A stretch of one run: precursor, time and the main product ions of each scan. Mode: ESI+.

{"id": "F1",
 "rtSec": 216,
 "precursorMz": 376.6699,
 "peaks": [[107.0477,10],[193.0027,10],[199.0958,12],[211.0746,9],[226.0822,7],[271.0815,8],[276.0085,9],[295.1065,10],[319.1070,10],[325.6534,9],[331.0956,6],[331.1313,10],[332.1610,7],[340.6570,8],[347.9573,7],[367.6649,9],[370.7444,10],[376.6724,100]]}

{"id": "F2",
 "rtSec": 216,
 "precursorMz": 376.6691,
 "peaks": [[133.0623,11],[135.1167,8],[176.9870,10],[232.1003,6],[247.0924,9],[262.0452,8],[270.0678,7],[305.1458,6],[319.9500,12],[328.9428,7],[330.1174,11],[340.6610,20],[353.6666,10],[354.6595,13],[355.1544,12],[360.1447,7],[376.6682,100]]}

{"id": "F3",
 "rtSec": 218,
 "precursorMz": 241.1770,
 "peaks": [[133.0216,5],[173.9498,13],[176.9099,6],[206.9945,7],[224.0226,4],[241.1776,100]]}

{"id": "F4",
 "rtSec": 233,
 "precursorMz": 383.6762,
 "peaks": [[109.0999,5],[145.1019,7],[220.9372,7],[225.0737,5],[245.0459,5],[274.1143,5],[288.1437,6],[340.1293,5],[341.1665,7],[360.6638,5],[363.1265,6],[367.8145,5],[369.1786,10],[369.6801,12],[370.1740,5],[374.6758,6],[376.6751,7],[383.6756,100]]}

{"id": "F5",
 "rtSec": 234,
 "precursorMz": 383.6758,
 "peaks": [[149.0447,5],[149.0669,4],[154.0555,6],[166.9865,4],[168.0858,5],[209.0266,6],[209.0877,7],[219.1657,5],[230.0363,6],[241.0896,5],[289.1252,5],[304.1242,5],[313.1339,6],[360.6752,9],[368.6732,11],[374.6665,13],[375.1730,5],[383.6771,100]]}

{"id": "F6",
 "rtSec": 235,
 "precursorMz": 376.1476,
 "peaks": [[109.1011,6],[130.0639,16],[169.0244,8],[216.0661,7],[228.0547,6],[242.1193,12],[251.0996,6],[260.0804,10],[262.0997,7],[266.0912,6],[292.9651,5],[293.0467,9],[302.9066,6],[346.0460,7],[362.1566,10],[365.1696,5],[368.1452,9],[376.1449,100]]}

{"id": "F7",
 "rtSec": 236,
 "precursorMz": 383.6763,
 "peaks": [[217.0845,13],[218.1079,13],[227.1221,8],[248.1299,8],[269.8006,8],[270.1179,8],[271.1328,11],[297.1760,11],[313.1268,11],[326.0103,11],[330.8792,12],[361.1674,8],[367.2452,13],[369.1750,31],[375.1798,23],[381.6676,12],[381.8224,10],[383.6740,100]]}

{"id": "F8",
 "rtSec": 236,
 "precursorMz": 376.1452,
 "peaks": [[80.9471,7],[115.0418,6],[130.0475,5],[130.0670,12],[170.0592,7],[173.0552,7],[214.0380,6],[261.0631,6],[279.1282,10],[285.1787,8],[290.8249,6],[301.1237,10],[323.1025,9],[343.2390,5],[352.1311,6],[355.0976,7],[363.1324,7],[376.1466,100]]}

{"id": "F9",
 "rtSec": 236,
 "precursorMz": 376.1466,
 "peaks": [[197.0538,13],[223.0800,14],[250.0817,6],[285.1088,9],[298.1233,9],[307.1324,7],[311.0825,7],[311.1188,7],[316.9868,9],[376.1474,100]]}

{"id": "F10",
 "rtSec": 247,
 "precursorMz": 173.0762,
 "peaks": [[109.0909,4],[122.0197,8],[125.9595,7],[147.0410,10],[149.9382,9],[152.0603,12],[173.0784,100]]}

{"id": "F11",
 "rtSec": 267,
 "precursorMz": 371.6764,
 "peaks": [[123.9575,15],[160.0924,11],[191.0133,9],[201.0598,10],[209.0630,10],[216.9615,9],[262.1187,12],[278.9032,9],[282.1096,9],[287.0262,8],[317.1815,10],[326.6584,10],[328.6564,9],[349.6642,11],[351.1370,14],[362.6768,11],[363.1743,10],[371.6745,100]]}

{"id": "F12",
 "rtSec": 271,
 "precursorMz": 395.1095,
 "peaks": [[131.0030,69],[240.9367,91],[254.1376,47],[312.9305,100],[365.0460,72],[366.9964,38],[369.0096,69],[370.1745,100],[390.0468,66],[393.2097,56]]}

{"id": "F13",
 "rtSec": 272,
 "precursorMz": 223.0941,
 "peaks": [[84.9588,11],[105.0345,10],[129.9931,8],[164.9209,11],[177.0476,11],[187.9613,11],[196.1067,12],[210.9552,17],[216.9692,9],[218.9929,5],[223.0933,100]]}

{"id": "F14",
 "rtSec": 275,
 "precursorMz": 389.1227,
 "peaks": [[98.9499,10],[183.0303,10],[197.0252,12],[226.0528,11],[268.9958,8],[280.0246,7],[286.0428,9],[294.2605,8],[308.0350,7],[310.0464,8],[333.9330,13],[341.1392,7],[349.1224,10],[359.0790,74],[360.0801,8],[374.0993,38],[375.0719,8],[389.1260,100]]}

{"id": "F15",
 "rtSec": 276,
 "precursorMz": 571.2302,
 "peaks": [[83.0503,4],[117.0715,13],[144.0932,3],[147.0541,5],[159.1153,23],[160.1246,4],[177.1286,8],[302.8877,4],[323.1771,32],[324.1749,3],[391.2602,5],[480.0970,3],[526.5093,15],[528.0104,3],[569.2892,14],[569.3295,6],[569.5972,3],[571.2274,100]]}

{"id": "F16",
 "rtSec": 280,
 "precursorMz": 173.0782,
 "peaks": [[102.9685,8],[133.9259,7],[139.1287,12],[145.0544,20],[149.9352,9],[155.0770,11],[173.0771,100]]}

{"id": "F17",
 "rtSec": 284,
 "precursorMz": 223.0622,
 "peaks": [[112.9897,16],[125.9862,20],[145.0664,16],[171.0249,29],[176.0205,22],[177.0079,19],[194.9958,18],[197.9775,13],[207.0395,28],[210.0180,11],[211.0080,19],[212.0089,13],[223.0660,100]]}

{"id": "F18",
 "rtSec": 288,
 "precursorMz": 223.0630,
 "peaks": [[99.0733,12],[152.9857,6],[154.0034,15],[181.9265,12],[192.9977,13],[195.0224,16],[209.0178,12],[216.9733,15],[223.0614,100]]}

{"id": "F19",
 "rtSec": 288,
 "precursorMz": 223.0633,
 "peaks": [[133.0161,21],[181.9266,19],[190.9731,19],[197.9721,15],[200.9579,25],[207.0411,42],[210.0101,19],[223.0671,100]]}

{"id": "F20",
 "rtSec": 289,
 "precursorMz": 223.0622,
 "peaks": [[123.0455,33],[131.0018,40],[144.0484,47],[159.9673,58],[194.9933,43],[207.0322,42],[209.0289,57],[223.0625,100]]}

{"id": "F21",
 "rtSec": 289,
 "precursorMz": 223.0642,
 "peaks": [[91.0540,8],[92.0573,4],[125.9624,5],[126.0176,8],[136.0577,8],[159.9707,6],[182.9434,7],[184.9865,6],[188.0723,8],[188.9875,9],[191.0033,4],[207.1244,6],[217.0509,9],[223.0647,100]]}

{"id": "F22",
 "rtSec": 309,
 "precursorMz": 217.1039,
 "peaks": [[141.0275,12],[149.0972,5],[170.9922,6],[177.0083,5],[195.0152,18],[197.0568,4],[217.1048,100]]}

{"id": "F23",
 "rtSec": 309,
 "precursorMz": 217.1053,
 "peaks": [[91.0550,8],[131.0059,8],[149.0003,6],[154.8986,9],[166.9858,8],[169.9891,12],[170.0510,10],[176.9885,6],[177.0072,9],[184.0105,11],[195.0156,20],[217.1058,100]]}

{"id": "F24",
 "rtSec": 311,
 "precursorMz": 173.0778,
 "peaks": [[115.0341,5],[143.9968,11],[149.0095,35],[166.0120,19],[173.0795,100]]}

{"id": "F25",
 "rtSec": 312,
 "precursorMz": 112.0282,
 "peaks": [[87.0053,15],[93.0206,34],[99.0202,30],[107.0097,17],[112.0282,100]]}

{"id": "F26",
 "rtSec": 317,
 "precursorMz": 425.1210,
 "peaks": [[113.0617,2],[210.1188,2],[242.9232,1],[288.0670,2],[297.9600,1],[337.0291,1],[352.0751,1],[365.3886,2],[390.2832,2],[395.0717,25],[396.0802,2],[397.0883,2],[401.0609,1],[410.0998,7],[411.0966,2],[412.0607,1],[417.8563,1],[425.1238,100]]}

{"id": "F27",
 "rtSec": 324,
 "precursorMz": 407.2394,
 "peaks": [[132.9317,12],[135.9631,4],[166.9839,7],[200.0322,9],[234.9939,6],[238.0884,4],[247.0187,8],[294.9174,7],[302.9379,8],[321.0842,8],[324.0071,15],[330.3284,12],[348.1821,10],[379.0236,7],[384.9632,8],[405.2595,5],[407.2400,100]]}

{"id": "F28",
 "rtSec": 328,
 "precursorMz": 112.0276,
 "peaks": [[84.0162,14],[89.9120,15],[93.0214,64],[99.0172,12],[108.9567,10],[112.0275,100]]}

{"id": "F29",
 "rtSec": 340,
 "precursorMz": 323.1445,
 "peaks": [[132.9852,2],[187.9710,4],[194.1221,3],[209.1477,3],[212.8994,3],[246.9816,3],[258.1841,4],[261.0070,3],[265.1089,5],[265.1871,7],[267.0447,4],[275.2029,3],[276.9887,3],[295.1134,8],[303.2335,3],[304.9763,4],[321.2420,3],[323.1460,100]]}

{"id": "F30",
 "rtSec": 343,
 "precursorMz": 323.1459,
 "peaks": [[131.0022,5],[152.9624,3],[163.0280,6],[165.1040,5],[183.9283,5],[204.9358,4],[228.9817,6],[231.1009,4],[240.1543,6],[240.9341,5],[242.1074,6],[263.1458,5],[275.1932,4],[282.8876,4],[300.9052,4],[302.3001,4],[318.6628,8],[323.1489,100]]}

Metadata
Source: Citrus sinensis
MS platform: maXis 4G
Material: leaf
Extract: ethanol (100%)
Title: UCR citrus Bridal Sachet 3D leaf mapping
